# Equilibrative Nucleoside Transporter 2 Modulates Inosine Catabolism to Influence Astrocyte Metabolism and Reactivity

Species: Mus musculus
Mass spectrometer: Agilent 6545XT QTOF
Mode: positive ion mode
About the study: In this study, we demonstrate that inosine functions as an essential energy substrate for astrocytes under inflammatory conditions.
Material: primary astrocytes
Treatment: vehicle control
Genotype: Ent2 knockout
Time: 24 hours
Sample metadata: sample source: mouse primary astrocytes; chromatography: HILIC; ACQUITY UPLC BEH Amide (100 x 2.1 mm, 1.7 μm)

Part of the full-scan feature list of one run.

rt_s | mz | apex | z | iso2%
138 | 150.112 | 3.2e2 | - | -
138 | 156.139 | 3.2e2 | - | -
138 | 57.070 | 2.7e2 | - | -
139 | 201.101 | 9.4e2 | - | -
139 | 116.071 | 7.9e2 | - | -
139 | 430.278 | 4.5e2 | - | -
139 | 97.051 | 3.4e2 | - | -
139 | 242.126 | 9.1e2 | - | -
139 | 182.080 | 7.5e2 | - | -
139 | 421.328 | 4.3e2 | - | -
139 | 181.123 | 4.3e2 | - | -
139 | 129.102 | 3.7e2 | - | -
139 | 367.160 | 3.7e2 | - | -
139 | 393.286 | 3.5e2 | - | -
139 | 296.243 | 3.4e2 | - | -
139 | 135.081 | 3.0e2 | - | -
140 | 125.107 | 1.6e3 | - | -
140 | 180.102 | 5.0e2 | - | -
140 | 413.264 | 3.0e2 | - | -
140 | 215.138 | 1.6e3 | - | -
140 | 113.059 | 9.3e2 | - | -
140 | 253.128 | 7.5e2 | - | -
140 | 89.060 | 3.9e2 | - | -
140 | 108.080 | 3.8e2 | - | -
140 | 275.109 | 3.5e2 | - | -
141 | 395.089 | 7.1e2 | - | -
141 | 109.101 | 7.0e2 | - | -
141 | 326.091 | 6.5e2 | - | -
141 | 155.070 | 6.4e2 | - | -
141 | 143.154 | 5.2e2 | - | -
141 | 307.044 | 1.1e3 | - | -
141 | 306.049 | 1.1e3 | - | -
141 | 355.117 | 8.9e2 | - | -
141 | 250.080 | 8.2e2 | - | -
141 | 188.037 | 5.1e2 | - | -
141 | 216.080 | 3.8e2 | - | -
141 | 59.049 | 3.7e2 | - | -
141 | 126.056 | 2.9e2 | - | -
142 | 240.077 | 1.4e3 | - | -
142 | 213.032 | 1.2e3 | - | -
142 | 303.185 | 1.1e3 | - | -
142 | 168.011 | 1.1e3 | - | -
142 | 101.071 | 9.4e2 | - | -
142 | 222.084 | 7.8e2 | - | -
142 | 102.001 | 7.5e2 | - | -
142 | 247.057 | 6.9e2 | - | -
142 | 126.001 | 6.6e2 | - | -
142 | 322.022 | 6.4e2 | - | -
142 | 162.021 | 4.9e2 | - | -
142 | 128.126 | 4.4e2 | - | -
142 | 111.055 | 4.3e2 | - | -
142 | 229.027 | 3.9e2 | - | -
142 | 337.141 | 2.8e2 | - | -
142 | 83.060 | 1.5e3 | - | -
142 | 100.040 | 1.5e3 | - | -
142 | 228.097 | 1.1e3 | - | -
142 | 98.006 | 1.0e3 | - | -
142 | 155.107 | 4.3e2 | - | -
142 | 267.040 | 3.9e2 | - | -
142 | 173.037 | 3.9e2 | - | -
142 | 129.066 | 3.7e2 | - | -
142 | 175.042 | 3.3e2 | - | -
142 | 158.027 | 3.3e2 | - | -
143 | 204.116 | 8.0e2 | - | -
143 | 221.121 | 7.0e2 | - | -
143 | 187.090 | 5.3e2 | - | -
143 | 183.102 | 5.2e2 | - | -
143 | 157.169 | 4.2e2 | - | -
143 | 183.080 | 4.1e2 | - | -
143 | 165.091 | 3.2e2 | - | -
143 | 179.106 | 3.0e2 | - | -
143 | 154.133 | 1.2e3 | - | -
143 | 159.059 | 8.8e2 | - | -
143 | 115.076 | 8.7e2 | - | -
143 | 95.024 | 7.4e2 | - | -
143 | 276.179 | 4.9e2 | - | -
143 | 225.206 | 3.6e2 | - | -
143 | 211.134 | 3.2e2 | - | -
144 | 386.083 | 1.1e3 | - | -
144 | 82.065 | 9.3e2 | - | -
144 | 231.083 | 6.6e2 | - | -
144 | 103.039 | 5.9e2 | - | -
144 | 82.998 | 5.7e2 | - | -
144 | 196.144 | 5.1e2 | - | -
144 | 158.050 | 4.9e2 | - | -
144 | 176.065 | 4.9e2 | - | -
144 | 324.007 | 4.5e2 | - | -
144 | 118.122 | 4.1e2 | - | -
144 | 157.086 | 3.8e2 | - | -
144 | 140.102 | 3.8e2 | - | -
144 | 75.092 | 3.7e2 | - | -
144 | 187.108 | 1.7e3 | - | -
144 | 127.086 | 1.6e3 | - | -
144 | 90.055 | 1.3e3 | - | -
144 | 202.107 | 1.2e3 | - | -
144 | 184.096 | 7.1e2 | - | -
144 | 87.044 | 5.7e2 | - | -
144 | 90.110 | 5.1e2 | - | -
144 | 95.049 | 3.2e2 | - | -
144 | 196.169 | 3.0e2 | - | -
144 | 155.081 | 2.9e2 | - | -
145 | 169.096 | 8.1e2 | - | -
145 | 167.107 | 7.9e2 | - | -
145 | 209.101 | 6.8e2 | - | -
145 | 163.096 | 5.0e2 | - | -
145 | 369.150 | 4.3e2 | - | -
145 | 329.158 | 3.1e2 | - | -
145 | 109.039 | 3.0e2 | - | -
145 | 73.085 | 1.0e3 | - | -
145 | 266.074 | 8.1e2 | - | -
145 | 111.080 | 7.9e2 | - | -
145 | 94.040 | 3.1e2 | - | -
146 | 100.075 | 1.5e3 | - | -
146 | 269.161 | 1.1e3 | - | -
146 | 109.076 | 9.8e2 | - | -
146 | 124.025 | 4.7e2 | - | -
146 | 160.901 | 4.4e2 | - | -
146 | 234.090 | 3.6e2 | - | -
146 | 134.081 | 1.4e3 | - | -
146 | 144.927 | 9.4e2 | - | -
146 | 300.100 | 2.9e2 | - | -
146 | 81.913 | 2.9e2 | - | -
147 | 98.975 | 1.5e3 | - | -
147 | 143.027 | 1.1e3 | - | -
147 | 216.031 | 8.1e2 | - | -
147 | 271.194 | 3.0e2 | - | -
147 | 194.117 | 8.8e2 | - | -
147 | 233.058 | 6.7e2 | - | -
147 | 222.113 | 4.0e2 | - | -
148 | 292.096 | 5.3e2 | - | -
148 | 213.088 | 2.8e2 | - | -
148 | 237.194 | 3.1e2 | - | -
149 | 162.014 | 6.3e2 | - | -
149 | 372.248 | 5.1e2 | - | -
149 | 130.142 | 1.1e3 | - | -
150 | 69.070 | 1.4e3 | - | -
150 | 198.196 | 1.1e3 | - | -
150 | 132.077 | 8.8e2 | - | -
150 | 147.169 | 8.3e2 | - | -
150 | 113.115 | 5.2e2 | - | -
150 | 174.087 | 4.8e2 | - | -
150 | 159.002 | 1.7e3 | - | -
150 | 181.005 | 1.5e3 | - | -
150 | 104.071 | 1.4e3 | - | -
150 | 153.010 | 1.4e3 | - | -
150 | 347.169 | 1.0e3 | - | -
150 | 385.125 | 9.9e2 | - | -
150 | 108.055 | 6.9e2 | - | -
150 | 129.054 | 6.8e2 | - | -
150 | 76.987 | 6.8e2 | - | -
150 | 106.065 | 5.9e2 | - | -
150 | 233.014 | 5.8e2 | - | -
150 | 183.002 | 5.7e2 | - | -
150 | 113.016 | 4.8e2 | - | -
150 | 172.181 | 4.0e2 | - | -
150 | 228.006 | 3.1e2 | - | -
150 | 297.961 | 2.9e2 | - | -
151 | 134.060 | 1.3e3 | - | -
151 | 364.196 | 9.8e2 | - | -
151 | 329.158 | 9.7e2 | - | -
151 | 129.010 | 8.2e2 | - | -
151 | 262.002 | 8.2e2 | - | -
151 | 111.044 | 7.6e2 | - | -
151 | 439.173 | 6.4e2 | - | -
151 | 94.041 | 6.2e2 | - | -
151 | 275.979 | 5.7e2 | - | -
151 | 155.026 | 5.3e2 | - | -
151 | 125.015 | 4.9e2 | - | -
151 | 79.054 | 4.8e2 | - | -
151 | 107.049 | 4.6e2 | - | -
151 | 155.008 | 4.3e2 | - | -
151 | 198.122 | 4.3e2 | - | -
151 | 155.108 | 3.8e2 | - | -
151 | 519.380 | 3.5e2 | - | -
151 | 232.030 | 3.5e2 | - | -
151 | 101.060 | 9.9e2 | - | -
151 | 281.988 | 4.6e2 | - | -
151 | 108.080 | 3.7e2 | - | -
151 | 57.034 | 3.3e2 | - | -
152 | 56.049 | 1.3e3 | - | -
152 | 101.017 | 1.2e3 | - | -
152 | 337.141 | 3.5e2 | - | -
152 | 148.039 | 3.3e2 | - | -
152 | 138.066 | 1.7e3 | - | -
152 | 133.031 | 1.4e3 | - | -
152 | 150.058 | 1.0e3 | - | -
152 | 86.032 | 4.7e2 | - | -
153 | 104.053 | 1.3e3 | - | -
153 | 220.144 | 7.7e2 | - | -
153 | 156.077 | 5.1e2 | - | -
153 | 104.107 | 5.1e2 | - | -
153 | 134.118 | 4.6e2 | - | -
153 | 89.059 | 4.2e2 | - | -
153 | 136.062 | 1.6e3 | - | -
153 | 300.100 | 1.4e3 | - | -
153 | 221.059 | 1.4e3 | - | -
153 | 358.049 | 1.2e3 | - | -
153 | 259.165 | 1.0e3 | - | -
153 | 305.025 | 8.8e2 | - | -
153 | 114.092 | 7.3e2 | - | -
